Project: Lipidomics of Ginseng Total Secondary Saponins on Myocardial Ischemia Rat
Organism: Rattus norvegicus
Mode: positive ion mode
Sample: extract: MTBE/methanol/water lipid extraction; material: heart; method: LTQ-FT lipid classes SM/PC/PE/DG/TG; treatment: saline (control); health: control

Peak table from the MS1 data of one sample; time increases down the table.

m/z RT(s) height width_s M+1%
489.242 91 6.5e3 5 -
724.569 200 5.1e3 5 -
837.653 206 4.9e3 4 -
415.169 235 5.4e3 5 -
793.598 270 1.8e3 23 -
928.664 285 2.5e3 36 -
437.166 287 5.6e3 4 -
816.583 296 1.1e3 9 -
570.930 302 5.2e3 4 -
793.598 309 2.0e3 12 -
418.333 334 2.7e3 10 -
406.353 339 4.3e3 10 -
809.622 343 2.5e3 16 -
816.584 345 2.1e3 9 -
793.598 345 1.8e3 24 -
752.249 346 2.0e3 11 -
703.500 346 1.3e3 18 -
412.306 355 4.6e3 7 -
928.664 355 2.3e3 28 -
594.161 357 1.2e3 5 -
720.223 365 2.7e3 17 -
426.321 374 1.8e3 12 -
402.321 383 4.8e3 10 -
414.321 392 1.9e3 12 -
616.176 393 3.0e3 14 -
676.234 393 2.1e3 14 -
703.499 398 2.5e3 23 -
685.272 402 4.5e3 17 -
680.316 403 6.3e3 18 -
810.624 405 3.7e3 17 -
664.293 405 3.3e3 7 -
428.337 405 3.0e3 6 -
647.233 411 5.5e3 23 -
603.252 414 1.7e3 18 -
476.277 418 7.2e3 6 -
928.664 424 5.6e3 14 -
495.327 426 6.2e3 7 -
810.624 426 4.6e3 13 -
476.277 427 5.8e3 9 -
454.353 430 4.9e3 15 -
592.264 432 6.9e3 7 -
631.195 436 6.8e3 7 -
928.665 437 3.4e3 10 -
671.219 438 5.6e3 7 -
482.324 439 7.2e3 7 -
597.303 439 5.1e3 4 -
699.232 439 5.0e3 5 -
698.179 439 4.0e3 7 -
452.277 443 5.7e3 16 -
523.347 503 7.1e3 11 -
526.292 519 7.0e3 10 -
508.376 522 6.5e3 6 -
544.340 524 2.9e3 5 -
502.293 540 6.5e3 16 -
436.290 563 6.8e3 5 -
712.193 569 4.1e3 8 -
502.293 577 3.0e3 6 -
560.369 578 5.9e3 9 -
468.404 578 4.6e3 5 -
518.322 583 5.7e3 12 -
482.324 586 5.0e3 6 -
546.353 587 5.6e3 6 -
603.269 587 4.6e3 16 -
705.269 597 4.1e3 8 -
696.478 601 4.5e3 6 -
482.324 602 4.1e3 10 -
827.439 608 2.9e3 8 -
697.541 614 5.4e3 8 -
536.371 616 5.7e3 6 -
704.264 617 4.7e3 7 -
496.436 620 6.7e3 10 -
704.265 626 5.5e3 6 -
603.268 627 6.3e3 9 -
701.468 627 3.5e3 11 -
441.188 633 4.9e3 5 -
704.265 646 6.1e3 21 -
588.409 648 5.7e3 11 -
717.467 669 5.0e3 8 -
790.534 835 7.1e3 9 -
816.584 865 5.0e3 5 -
790.537 866 6.5e3 7 -
814.536 867 7.2e3 19 -
807.573 876 7.2e3 9 -
866.728 941 6.0e3 6 -
873.773 967 6.9e3 6 -
794.602 1002 7.1e3 28 -
760.584 1011 6.6e3 20 -
885.730 1012 7.1e3 9 -
697.540 1015 7.2e3 8 -
896.714 1015 4.3e3 6 -
899.787 1020 6.1e3 9 -
679.489 1020 4.3e3 7 -
928.665 1027 6.9e3 14 -
794.602 1041 7.0e3 33 -
880.715 1041 3.7e3 11 -
903.820 1043 5.2e3 21 -
782.567 1046 5.3e3 5 -
901.804 1047 6.7e3 25 -
787.603 1047 6.2e3 6 -
928.663 1047 6.0e3 18 -
